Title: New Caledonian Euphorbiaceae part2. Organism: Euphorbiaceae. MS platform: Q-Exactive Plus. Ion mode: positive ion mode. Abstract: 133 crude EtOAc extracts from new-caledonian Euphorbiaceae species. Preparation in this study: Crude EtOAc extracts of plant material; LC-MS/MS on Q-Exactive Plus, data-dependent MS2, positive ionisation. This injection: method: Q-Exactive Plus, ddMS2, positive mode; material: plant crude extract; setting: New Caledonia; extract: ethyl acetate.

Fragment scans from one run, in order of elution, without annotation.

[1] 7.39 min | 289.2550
289.2546 ... 30;
271.2440 ... 53;
231.2125 ... 35;
215.1810 ... 16;
201.1657 ... 14;
175.1497 ... 27;
163.1493 ... 28;
161.1337 ... 40;
159.1182 ... 15;
149.1337 ... 38;
147.1180 ... 27;
137.1335 ... 21;
135.1179 ... 65;
133.1023 ... 39;
123.1179 ... 63;
121.1022 ... 50;
119.0866 ... 32;
111.1180 ... 20;
109.1023 ... 83;
107.0866 ... 46;
105.0711 ... 16;
95.0867 ... 100;
93.0711 ... 24;
83.0867 ... 16;
81.0710 ... 55;
71.0503 ... 21;
69.0710 ... 34;
67.0553 ... 21

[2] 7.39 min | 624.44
624.4314 ... 100;
606.4179 ... 2;
605.4174 ... 1;
411.2490 ... 1;
81.0703 ... 1

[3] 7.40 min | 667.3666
539.2852 ... 3;
493.2797 ... 16;
479.2630 ... 3;
425.2170 ... 18;
380.2139 ... 8;
379.2112 ... 74;
366.1995 ... 8;
365.1952 ... 55;
349.2391 ... 12;
317.2102 ... 4;
312.1508 ... 4;
311.1482 ... 50;
266.1457 ... 5;
265.1423 ... 63;
252.1297 ... 7;
251.1266 ... 100;
197.0796 ... 35;
189.0069 ... 4;
137.0579 ... 10;
95.0865 ... 4;
69.0708 ... 3

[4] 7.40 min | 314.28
314.2785 ... 4;
123.1177 ... 5;
109.1021 ... 16;
103.0763 ... 4;
97.1021 ... 10;
96.0898 ... 4;
95.0864 ... 34;
89.0607 ... 7;
86.1054 ... 4;
85.1021 ... 40;
83.0865 ... 18;
81.0708 ... 23;
72.0898 ... 5;
71.0865 ... 70;
69.0709 ... 17;
67.0552 ... 15;
58.0743 ... 7;
57.0709 ... 100;
57.0345 ... 29;
55.0553 ... 10

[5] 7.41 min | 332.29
123.1175 ... 7;
110.1054 ... 4;
109.1020 ... 21;
97.1021 ... 9;
96.0895 ... 7;
95.0864 ... 48;
89.0605 ... 3;
86.1053 ... 6;
85.1021 ... 46;
83.0864 ... 24;
82.0740 ... 3;
81.0708 ... 28;
72.0898 ... 9;
71.0865 ... 77;
69.0708 ... 18;
67.0552 ... 18;
64.0644 ... 12;
58.0742 ... 9;
57.0709 ... 100;
57.0345 ... 8;
55.0552 ... 7

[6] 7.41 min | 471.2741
471.2748 ... 39;
453.3406 ... 6;
435.3288 ... 5;
412.3298 ... 15;
411.3279 ... 71;
393.3168 ... 14;
370.3187 ... 18;
369.3164 ... 100;
368.3111 ... 5;
351.3059 ... 16;
225.0020 ... 37;
219.1751 ... 6;
213.1640 ... 5;
206.9909 ... 57;
187.1498 ... 5;
181.0117 ... 23;
163.1126 ... 7;
147.1171 ... 4;
135.1176 ... 4;
133.1021 ... 7;
123.1171 ... 5;
121.1020 ... 7;
109.1020 ... 5;
107.0863 ... 5;
95.0863 ... 13;
69.0705 ... 4;
64.0139 ... 9;
64.0110 ... 56

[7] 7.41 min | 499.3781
499.3805 ... 37;
468.3560 ... 24;
467.3516 ... 89;
400.2913 ... 18;
399.2887 ... 100;
397.2711 ... 3;
347.2566 ... 14;
329.2458 ... 5;
261.1835 ... 9;
194.1285 ... 14;
193.1210 ... 10;
109.1022 ... 3;
95.0863 ... 4;
81.0706 ... 4;
65.9196 ... 4

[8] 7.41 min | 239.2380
123.1174 ... 4;
109.1018 ... 19;
97.1019 ... 11;
95.0863 ... 56;
85.1020 ... 25;
83.0863 ... 23;
81.0707 ... 37;
71.0864 ... 62;
69.0707 ... 17;
67.0551 ... 31;
58.0742 ... 4;
57.0708 ... 100;
55.0551 ... 15

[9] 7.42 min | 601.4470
584.4407 ... 13;
583.4363 ... 56;
566.4294 ... 29;
565.4254 ... 100;
547.4139 ... 8;
404.2869 ... 4;
403.2844 ... 32;
399.2887 ... 14;
387.2529 ... 9;
386.2769 ... 7;
385.2740 ... 45;
376.2552 ... 4;
375.2534 ... 17;
362.2401 ... 4;
361.2375 ... 23;
359.2214 ... 3;
348.2257 ... 7;
347.2220 ... 41;
345.2057 ... 6;
333.2422 ... 18;
331.2267 ... 5;
319.2271 ... 13;
317.2121 ... 9;
263.1646 ... 8;
95.0859 ... 5;
93.0703 ... 3;
81.0705 ... 7;
67.0550 ... 5

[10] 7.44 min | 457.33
440.3253 ... 20;
439.3208 ... 100;
411.3262 ... 33;
393.3145 ... 15;
383.3319 ... 19;
370.3190 ... 11;
369.3160 ... 68;
367.2997 ... 12;
351.3051 ... 12;
299.2377 ... 17;
245.1910 ... 11;
217.1587 ... 16;
193.1226 ... 85;
175.1483 ... 12;
165.1276 ... 45;
161.1325 ... 16;
147.1171 ... 18;
137.1327 ... 20;
135.1172 ... 17;
133.1015 ... 21;
123.1171 ... 22;
121.1016 ... 26;
119.0859 ... 18;
109.1017 ... 32;
107.0861 ... 21;
95.0861 ... 36;
81.0704 ... 16;
69.0705 ... 11

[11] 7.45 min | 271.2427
271.2425 ... 100;
215.1798 ... 38;
201.1642 ... 30;
187.1485 ... 24;
177.1642 ... 24;
175.1485 ... 45;
163.1483 ... 27;
161.1330 ... 29;
159.1170 ... 19;
149.1329 ... 33;
147.1171 ... 31;
145.1015 ... 23;
137.1328 ... 43;
135.1171 ... 45;
133.1016 ... 36;
131.0860 ... 17;
125.1329 ... 31;
123.1173 ... 31;
121.1016 ... 39;
119.0860 ... 47;
109.1017 ... 54;
107.0860 ... 49;
105.0704 ... 87;
95.0861 ... 85;
93.0705 ... 24;
81.0706 ... 64;
69.0706 ... 45;
57.0707 ... 25

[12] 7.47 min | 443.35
217.1591 ... 53;
205.1591 ... 35;
199.1482 ... 21;
191.1798 ... 59;
191.1434 ... 26;
189.1642 ... 34;
187.1485 ... 21;
177.1277 ... 31;
175.1483 ... 25;
173.1326 ... 25;
163.1484 ... 36;
161.1327 ... 32;
159.1170 ... 27;
149.1328 ... 34;
147.1170 ... 40;
137.1328 ... 31;
135.1171 ... 45;
133.1015 ... 41;
123.1172 ... 47;
121.1016 ... 60;
119.0859 ... 38;
109.1017 ... 79;
107.0861 ... 48;
95.0861 ... 100;
93.0704 ... 21;
83.0861 ... 24;
81.0705 ... 46;
69.0706 ... 40

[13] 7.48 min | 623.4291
623.4272 ... 100;
605.4179 ... 2;
604.4072 ... 2;
577.4154 ... 1;
576.4105 ... 2;
411.2522 ... 2;
119.0857 ... 1;
95.0860 ... 1;
81.0704 ... 1

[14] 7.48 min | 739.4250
607.3416 ... 5;
497.2744 ... 13;
494.2826 ... 4;
493.2783 ... 21;
479.2628 ... 6;
384.2079 ... 4;
383.2048 ... 40;
380.2120 ... 7;
379.2097 ... 72;
366.1980 ... 8;
365.1941 ... 73;
270.1398 ... 3;
269.1363 ... 61;
266.1456 ... 3;
265.1414 ... 58;
252.1289 ... 7;
251.1258 ... 100;
155.0683 ... 10;
137.0578 ... 10;
121.1016 ... 3

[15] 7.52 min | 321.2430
201.1639 ... 24;
189.1640 ... 27;
173.1324 ... 28;
161.1327 ... 50;
159.1173 ... 33;
149.1326 ... 43;
147.1171 ... 53;
145.1014 ... 28;
137.0964 ... 30;
135.1172 ... 55;
133.1015 ... 43;
125.0965 ... 24;
123.1172 ... 62;
121.1016 ... 91;
119.0859 ... 69;
111.0808 ... 25;
109.1017 ... 93;
107.0860 ... 74;
105.0705 ... 34;
99.0447 ... 26;
97.0653 ... 40;
95.0861 ... 100;
93.0705 ... 54;
85.0655 ... 33;
83.0862 ... 27;
81.0705 ... 81;
69.0706 ... 60;
67.0550 ... 26

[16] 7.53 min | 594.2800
594.2811 ... 68;
564.2371 ... 4;
535.2633 ... 11;
534.2599 ... 81;
533.2568 ... 100;
506.2257 ... 5;
505.2206 ... 9;
493.2597 ... 3;
492.2573 ... 4;
462.2374 ... 8;
461.2324 ... 21;
460.2263 ... 15;
459.2189 ... 4;
447.2179 ... 5;
64.0640 ... 5

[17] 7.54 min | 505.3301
505.3304 ... 100;
478.3394 ... 3;
477.3355 ... 12

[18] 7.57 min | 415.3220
398.3152 ... 9;
397.3113 ... 43;
379.3001 ... 7;
370.3188 ... 20;
369.3161 ... 100;
273.1862 ... 10;
259.1697 ... 25;
213.1642 ... 14;
173.1328 ... 8;
165.1274 ... 7;
165.0920 ... 8;
163.1486 ... 7;
161.1327 ... 9;
159.1172 ... 9;
149.1330 ... 8;
147.1172 ... 8;
137.1329 ... 16;
135.1173 ... 8;
133.1016 ... 12;
123.1173 ... 20;
121.1017 ... 13;
109.1018 ... 23;
107.0861 ... 12;
97.1020 ... 8;
95.0862 ... 31;
83.0862 ... 8;
81.0706 ... 20;
69.0707 ... 14

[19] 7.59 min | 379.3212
175.1485 ... 9;
161.1326 ... 12;
149.1326 ... 18;
147.1168 ... 17;
135.1169 ... 53;
133.1013 ... 26;
123.1171 ... 20;
123.0808 ... 9;
121.1014 ... 84;
119.0858 ... 20;
111.1171 ... 16;
111.0808 ... 9;
109.1016 ... 49;
107.0859 ... 54;
105.0703 ... 15;
97.1016 ... 58;
97.0653 ... 22;
95.0860 ... 98;
93.0704 ... 72;
91.0547 ... 20;
83.0861 ... 65;
81.0704 ... 100;
79.0548 ... 37;
71.0861 ... 15;
69.0705 ... 78;
67.0549 ... 67;
57.0706 ... 23;
55.0550 ... 37

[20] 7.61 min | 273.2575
273.2580 ... 18;
217.1947 ... 10;
203.1794 ... 12;
191.1792 ... 14;
189.1634 ... 9;
177.1639 ... 15;
175.1479 ... 8;
164.1512 ... 8;
163.1480 ... 100;
161.1325 ... 13;
149.1324 ... 40;
147.1170 ... 11;
135.1168 ... 22;
133.1013 ... 9;
123.1169 ... 16;
121.1012 ... 23;
119.0856 ... 9;
109.1014 ... 31;
107.0858 ... 28;
97.1016 ... 9;
95.0859 ... 35;
93.0703 ... 13;
83.0859 ... 10;
81.0704 ... 32;
69.0704 ... 30;
67.0549 ... 7;
64.0958 ... 8;
57.0705 ... 11

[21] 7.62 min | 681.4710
681.4695 ... 100;
664.4620 ... 6;
663.4590 ... 27;
378.2306 ... 3;
377.2295 ... 30;
376.2198 ... 2;
375.2142 ... 22;
359.2193 ... 9;
317.2087 ... 5;
246.1610 ... 1

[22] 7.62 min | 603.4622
586.4542 ... 24;
585.4511 ... 100;
567.4402 ... 13;
549.4280 ... 4;
431.3150 ... 7;
415.2831 ... 6;
413.3047 ... 14;
377.2690 ... 7;
363.2527 ... 5;
362.2415 ... 3;
361.2371 ... 23;
347.2211 ... 18;
333.2423 ... 17;
331.2265 ... 4;
319.2264 ... 9

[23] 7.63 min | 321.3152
321.3151 ... 9;
303.3045 ... 13;
177.1639 ... 6;
163.1479 ... 9;
149.1324 ... 17;
137.1326 ... 8;
135.1168 ... 28;
123.1170 ... 22;
121.1014 ... 37;
111.1171 ... 27;
111.0807 ... 6;
109.1014 ... 46;
107.0858 ... 22;
99.0807 ... 5;
97.1016 ... 73;
97.0653 ... 10;
95.0859 ... 76;
93.0703 ... 21;
85.1016 ... 15;
85.0652 ... 7;
83.0860 ... 81;
81.0704 ... 71;
79.0547 ... 8;
71.0861 ... 28;
69.0705 ... 100;
67.0549 ... 39;
57.0706 ... 44;
55.0550 ... 38

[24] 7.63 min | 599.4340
599.4340 ... 71;
582.4282 ... 7;
581.4224 ... 30;
564.4166 ... 7;
563.4115 ... 26;
545.4031 ... 5;
416.2899 ... 14;
415.2862 ... 91;
399.2961 ... 5;
398.2784 ... 15;
397.2755 ... 91;
387.2915 ... 4;
361.2395 ... 9;
348.2261 ... 14;
347.2232 ... 100;
345.2062 ... 5;
331.2288 ... 6;
319.2283 ... 14;
317.2123 ... 7;
165.0924 ... 4;
107.0863 ... 4;
95.0865 ... 4;
95.0499 ... 5;
93.0708 ... 5;
83.0863 ... 4;
81.0707 ... 8;
69.0708 ... 4;
67.0551 ... 7

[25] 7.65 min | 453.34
453.3407 ... 100;
435.3272 ... 42;
407.3349 ... 30;
392.2347 ... 41;
391.2311 ... 28;
209.0838 ... 37;
199.0280 ... 33;
195.0686 ... 49;
189.0066 ... 56;
185.0113 ... 31;
181.0529 ... 48;
174.9912 ... 42;
173.0114 ... 64;
167.0370 ... 27;
158.9960 ... 56;
147.1173 ... 29;
145.0165 ... 33;
135.1175 ... 31;
133.1015 ... 39;
123.1175 ... 29;
121.1018 ... 69;
116.9852 ... 29;
109.1020 ... 47;
107.0861 ... 46;
95.0863 ... 65;
81.0709 ... 41;
69.0709 ... 29;
69.0344 ... 54

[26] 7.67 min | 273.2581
273.2575 ... 39;
217.1951 ... 18;
203.1794 ... 17;
189.1635 ... 17;
177.1638 ... 24;
175.1484 ... 20;
163.1482 ... 63;
161.1327 ... 22;
149.1325 ... 76;
147.1171 ... 14;
137.1325 ... 21;
135.1170 ... 36;
133.1014 ... 16;
123.1171 ... 43;
121.1014 ... 42;
119.0859 ... 14;
109.1015 ... 81;
107.0859 ... 54;
105.0702 ... 16;
97.1017 ... 12;
95.0860 ... 100;
93.0703 ... 27;
83.0860 ... 19;
81.0704 ... 79;
69.0706 ... 26;
67.0549 ... 20;
57.0706 ... 11;
55.0550 ... 8

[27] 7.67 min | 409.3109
409.3072 ... 20;
285.1833 ... 13;
284.1770 ... 43;
203.1791 ... 17;
191.1794 ... 13;
189.1640 ... 14;
177.1640 ... 16;
175.1484 ... 15;
163.1483 ... 19;
161.1325 ... 17;
149.1326 ... 28;
147.1170 ... 17;
137.1326 ... 33;
135.1170 ... 26;
133.1014 ... 18;
123.1171 ... 31;
121.1014 ... 33;
119.0858 ... 17;
111.1171 ... 17;
109.1016 ... 62;
107.0859 ... 28;
95.0860 ... 86;
93.0703 ... 12;
83.0861 ... 34;
81.0705 ... 48;
69.0705 ... 100;
64.0840 ... 14;
57.0706 ... 18

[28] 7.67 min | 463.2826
356.2274 ... 17;
355.2246 ... 100;
131.0468 ... 6;
109.1014 ... 4;
107.0858 ... 4;
95.0860 ... 5;
89.0601 ... 4;
81.0704 ... 5;
71.0860 ... 3;
69.0705 ... 5;
57.0705 ... 4

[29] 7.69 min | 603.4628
586.4543 ... 25;
585.4510 ... 100;
568.4420 ... 4;
567.4409 ... 21;
549.4294 ... 6;
418.3040 ... 5;
417.3000 ... 22;
401.2662 ... 9;
400.2923 ... 12;
399.2892 ... 74;
389.2676 ... 4;
377.2682 ... 5;
363.2527 ... 5;
362.2390 ... 6;
361.2370 ... 51;
359.2211 ... 16;
348.2246 ... 5;
347.2215 ... 33;
333.2422 ... 22;
331.2263 ... 15;
319.2265 ... 16;
109.1013 ... 3;
95.0858 ... 7;
81.0704 ... 5;
57.0705 ... 3

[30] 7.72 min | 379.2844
197.1173 ... 4;
180.1098 ... 8;
179.1066 ... 100;
162.0995 ... 4;
161.0961 ... 51;
151.1118 ... 4;
137.0596 ... 4;
135.1168 ... 21;
134.1044 ... 3;
133.1012 ... 53;
123.0442 ... 4;
121.0650 ... 13;
119.0857 ... 4;
109.1014 ... 4;
107.0858 ... 43;
105.0701 ... 5;
93.0703 ... 20;
64.0199 ... 3

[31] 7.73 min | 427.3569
409.3466 ... 19;
205.1584 ... 30;
203.1793 ... 69;
201.1632 ... 22;
189.1636 ... 84;
187.1481 ... 39;
177.1636 ... 38;
175.1481 ... 39;
173.1323 ... 18;
163.1481 ... 30;
161.1324 ... 51;
159.1167 ... 23;
149.1324 ... 52;
147.1168 ... 66;
137.1324 ... 22;
135.1168 ... 52;
133.1012 ... 71;
123.1170 ... 40;
121.1013 ... 66;
119.0856 ... 49;
109.1014 ... 69;
107.0858 ... 56;
105.0701 ... 18;
95.0859 ... 100;
93.0702 ... 22;
83.0860 ... 19;
81.0703 ... 40;
69.0705 ... 22

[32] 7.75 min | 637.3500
573.3082 ... 13;
553.2819 ... 14;
533.2684 ... 13;
510.2982 ... 10;
509.2947 ... 62;
508.2798 ... 7;
507.2786 ... 33;
505.2613 ... 11;
504.2636 ... 5;
493.2631 ... 18;
492.2523 ... 6;
491.2454 ... 25;
489.2304 ... 9;
478.2375 ... 5;
447.2557 ... 5;
305.1036 ... 32;
304.0971 ... 100;
303.0891 ... 6;
287.0577 ... 9;
276.0659 ... 21;
273.0902 ... 10;
271.0741 ... 13;
263.0949 ... 6;
262.0864 ... 13;
259.0996 ... 5;
245.0835 ... 6;
245.0479 ... 18;
95.0862 ... 5

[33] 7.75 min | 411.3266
324.2821 ... 26;
201.1644 ... 20;
177.1642 ... 20;
171.1173 ... 14;
163.1482 ... 19;
161.1325 ... 22;
159.1171 ... 25;
149.1328 ... 29;
147.1171 ... 23;
145.1015 ... 24;
137.1328 ... 21;
135.1171 ... 38;
133.1015 ... 39;
123.1171 ... 36;
121.1016 ... 59;
119.0860 ... 28;
109.1016 ... 62;
107.0860 ... 56;
97.1014 ... 17;
95.0861 ... 92;
93.0704 ... 23;
83.0861 ... 25;
81.0705 ... 100;
69.0706 ... 36;
67.0550 ... 14;
63.9709 ... 19;
57.0707 ... 20;
55.0550 ... 14

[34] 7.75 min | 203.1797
203.1799 ... 100;
175.1486 ... 11;
174.1406 ... 4;
161.1328 ... 30;
161.0823 ... 3;
160.1246 ... 3;
159.1170 ... 3;
148.1198 ... 4;
147.1171 ... 58;
145.1013 ... 4;
135.1172 ... 5;
134.1044 ... 4;
133.1015 ... 62;
123.1173 ... 4;
121.1016 ... 13;
119.0860 ... 39;
109.1017 ... 27;
107.0861 ... 19;
105.0704 ... 25;
97.1017 ... 3;
95.0861 ... 32;
93.0706 ... 6;
91.0547 ... 5;
83.0862 ... 5;
81.0706 ... 11;
69.0706 ... 11;
67.0550 ... 4;
55.0551 ... 6

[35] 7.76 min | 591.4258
412.3651 ... 19;
411.3617 ... 100;
157.1010 ... 5;
107.0494 ... 4;
95.0859 ... 5;
81.0703 ... 25

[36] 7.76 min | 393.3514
393.3525 ... 45;
329.1779 ... 25;
255.2111 ... 25;
215.1797 ... 31;
213.1641 ... 24;
203.1799 ... 31;
201.1643 ... 30;
189.1639 ... 28;
187.1484 ... 52;
177.1640 ... 31;
175.1483 ... 29;
173.1328 ... 21;
163.1483 ... 39;
159.1171 ... 100;
149.1327 ... 42;
145.1015 ... 44;
137.1327 ... 25;
135.1172 ... 25;
133.1013 ... 28;
123.1172 ... 29;
121.1015 ... 36;
119.0860 ... 39;
109.1017 ... 52;
107.0860 ... 37;
105.0704 ... 22;
95.0861 ... 91;
81.0705 ... 48;
69.0705 ... 31

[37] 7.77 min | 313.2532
313.2532 ... 23;
295.2424 ... 69;
239.1800 ... 17;
213.1640 ... 15;
199.1485 ... 23;
187.1484 ... 31;
185.1328 ... 20;
175.1484 ... 28;
173.1328 ... 26;
171.1172 ... 24;
161.1327 ... 36;
159.1171 ... 31;
149.1327 ... 18;
147.1171 ... 27;
145.1014 ... 32;
135.1172 ... 20;
133.1014 ... 20;
131.0859 ... 22;
121.1016 ... 100;
119.0860 ... 24;
109.1016 ... 36;
107.0860 ... 50;
105.0703 ... 23;
95.0861 ... 48;
93.0705 ... 66;
85.0654 ... 71;
81.0705 ... 80;
79.0549 ... 19

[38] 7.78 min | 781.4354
607.3461 ... 4;
539.2830 ... 4;
493.2780 ... 17;
479.2625 ... 13;
425.2152 ... 18;
380.2128 ... 6;
379.2096 ... 50;
366.1975 ... 9;
365.1938 ... 76;
312.1508 ... 4;
311.1468 ... 40;
266.1458 ... 4;
265.1414 ... 43;
252.1295 ... 6;
251.1257 ... 100;
197.0787 ... 24;
137.0574 ... 9;
64.0923 ... 7

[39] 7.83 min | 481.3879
145.1023 ... 15;
135.1179 ... 18;
123.0812 ... 62;
121.1020 ... 15;
119.0869 ... 15;
110.9613 ... 13;
109.1024 ... 18;
105.0709 ... 13;
103.0152 ... 11;
95.0864 ... 100;
93.0708 ... 20;
89.0607 ... 34;
83.0866 ... 24;
81.0708 ... 57;
73.0958 ... 17;
71.0864 ... 15;
69.0709 ... 27;
57.0710 ... 28

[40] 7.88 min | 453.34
453.3362 ... 54;
435.3250 ... 35;
405.2444 ... 34;
403.2289 ... 17;
203.1796 ... 25;
189.1640 ... 23;
187.1480 ... 21;
185.1334 ... 17;
175.1482 ... 22;
173.1327 ... 22;
161.1329 ... 31;
159.1171 ... 26;
147.1169 ... 28;
137.1328 ... 17;
135.1172 ... 36;
133.1015 ... 47;
123.1171 ... 27;
121.1015 ... 66;
119.0860 ... 44;
109.1016 ... 59;
107.0861 ... 53;
105.0704 ... 18;
95.0861 ... 100;
93.0705 ... 24;
89.0604 ... 17;
83.0861 ... 20;
81.0705 ... 37;
69.0706 ... 35

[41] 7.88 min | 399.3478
311.2936 ... 23;
296.2946 ... 19;
261.2582 ... 20;
177.1640 ... 9;
163.1483 ... 27;
149.1326 ... 31;
135.1170 ... 71;
133.1012 ... 11;
123.1170 ... 24;
121.1014 ... 48;
119.0858 ... 9;
109.1015 ... 56;
107.0860 ... 29;
105.0703 ... 19;
97.1015 ... 27;
97.0654 ... 9;
95.0861 ... 93;
93.0704 ... 27;
85.1018 ... 23;
83.0860 ... 46;
81.0706 ... 100;
79.0547 ... 9;
71.0863 ... 45;
69.0707 ... 61;
67.0549 ... 30;
65.9224 ... 11;
57.0707 ... 49;
55.0548 ... 9

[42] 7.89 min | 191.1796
191.1796 ... 100;
163.1488 ... 2;
149.1327 ... 13;
136.1202 ... 4;
135.1170 ... 47;
123.1172 ... 5;
122.1047 ... 3;
121.1015 ... 57;
111.1173 ... 2;
109.1016 ... 25;
108.0893 ... 2;
107.0860 ... 29;
97.1017 ... 7;
96.0892 ... 2;
95.0860 ... 60;
93.0704 ... 15;
83.0861 ... 11;
81.0705 ... 7;
79.0548 ... 3;
69.0706 ... 20;
57.0706 ... 3;
55.0549 ... 4

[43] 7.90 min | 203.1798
203.1798 ... 100;
175.1483 ... 10;
174.1404 ... 3;
162.1360 ... 2;
161.1328 ... 26;
161.0824 ... 4;
160.1250 ... 3;
159.1172 ... 3;
148.1201 ... 4;
147.1171 ... 54;
145.1011 ... 4;
135.1175 ... 4;
134.1046 ... 4;
133.1015 ... 62;
123.1172 ... 4;
121.1016 ... 13;
119.0859 ... 38;
109.1017 ... 25;
107.0860 ... 19;
105.0704 ... 22;
95.0861 ... 30;
93.0704 ... 5;
91.0549 ... 4;
83.0862 ... 5;
81.0706 ... 10;
69.0706 ... 10;
67.0550 ... 4;
55.0550 ... 5

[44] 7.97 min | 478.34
478.3380 ... 100;
389.3051 ... 1

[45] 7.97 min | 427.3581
203.1799 ... 20;
201.1645 ... 19;
189.1642 ... 25;
187.1486 ... 19;
177.1642 ... 45;
175.1484 ... 27;
163.1482 ... 24;
161.1326 ... 31;
159.1169 ... 23;
149.1326 ... 33;
147.1170 ... 33;
145.1013 ... 18;
137.1329 ... 28;
135.1171 ... 42;
133.1014 ... 39;
127.1120 ... 15;
123.1170 ... 25;
121.1016 ... 65;
119.0858 ... 27;
109.1016 ... 83;
107.0860 ... 46;
105.0704 ... 15;
95.0860 ... 100;
93.0704 ... 23;
85.0655 ... 31;
83.0862 ... 22;
81.0705 ... 57;
69.0707 ... 32

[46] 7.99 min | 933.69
479.3410 ... 24;
478.3379 ... 100;
477.3346 ... 82

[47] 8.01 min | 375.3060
375.3058 ... 44;
291.2119 ... 4;
251.1796 ... 31;
250.1719 ... 47;
249.1645 ... 60;
236.1543 ... 5;
235.1487 ... 20;
234.1409 ... 6;
223.1489 ... 18;
222.1405 ... 5;
221.1330 ... 8;
211.1487 ... 10;
210.1390 ... 4;
209.1331 ... 18;
208.1249 ... 4;
207.1174 ... 5;
197.1330 ... 8;
195.1175 ... 12;
183.1174 ... 4;
157.1017 ... 20;
109.1019 ... 5;
107.0863 ... 3;
95.0863 ... 8;
83.0863 ... 24;
81.0706 ... 7;
69.0707 ... 100;
57.0708 ... 16;
55.0552 ... 7

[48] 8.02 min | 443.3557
203.1811 ... 11;
191.1805 ... 12;
189.1652 ... 15;
177.1651 ... 11;
175.1492 ... 32;
163.1492 ... 19;
161.1338 ... 20;
159.1177 ... 13;
153.0921 ... 16;
149.1337 ... 28;
147.1181 ... 23;
137.1336 ... 10;
135.1177 ... 42;
133.1022 ... 25;
123.1178 ... 33;
122.1057 ... 10;
121.1022 ... 72;
119.0865 ... 22;
111.1179 ... 11;
109.1022 ... 100;
107.0866 ... 43;
105.0709 ... 13;
96.0899 ... 10;
95.0866 ... 67;
93.0710 ... 25;
83.0866 ... 13;
81.0709 ... 37;
69.0709 ... 25

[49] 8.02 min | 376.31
376.3103 ... 17;
252.1844 ... 8;
251.1795 ... 31;
250.1719 ... 46;
249.1653 ... 49;
236.1541 ... 7;
235.1494 ... 19;
234.1420 ... 7;
224.1531 ... 5;
223.1495 ... 16;
221.1339 ... 6;
211.1493 ... 9;
210.1387 ... 6;
209.1338 ... 17;
208.1254 ... 4;
207.1182 ... 4;
197.1341 ... 6;
195.1181 ... 12;
183.1181 ... 4;
157.1023 ... 20;
109.1022 ... 5;
95.0866 ... 7;
83.0866 ... 22;
81.0709 ... 7;
70.0743 ... 7;
69.0710 ... 100;
57.0710 ... 15;
55.0553 ... 8

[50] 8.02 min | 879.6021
879.6013 ... 98;
478.3405 ... 18;
477.3369 ... 100;
426.2573 ... 5;
425.2535 ... 38;
407.2432 ... 6

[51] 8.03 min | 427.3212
409.3090 ... 5;
285.1844 ... 4;
173.0959 ... 4;
161.1326 ... 6;
159.1172 ... 5;
149.1326 ... 4;
147.1170 ... 7;
145.1011 ... 5;
135.1168 ... 8;
133.1012 ... 8;
123.1172 ... 7;
121.1014 ... 12;
119.0857 ... 6;
109.1015 ... 18;
107.0858 ... 13;
105.0701 ... 5;
97.1015 ... 4;
95.0859 ... 18;
93.0703 ... 7;
83.0860 ... 17;
82.0736 ... 5;
81.0704 ... 100;
79.0546 ... 4;
71.0861 ... 4;
69.0705 ... 47;
67.0548 ... 4;
57.0706 ... 10;
55.0549 ... 5
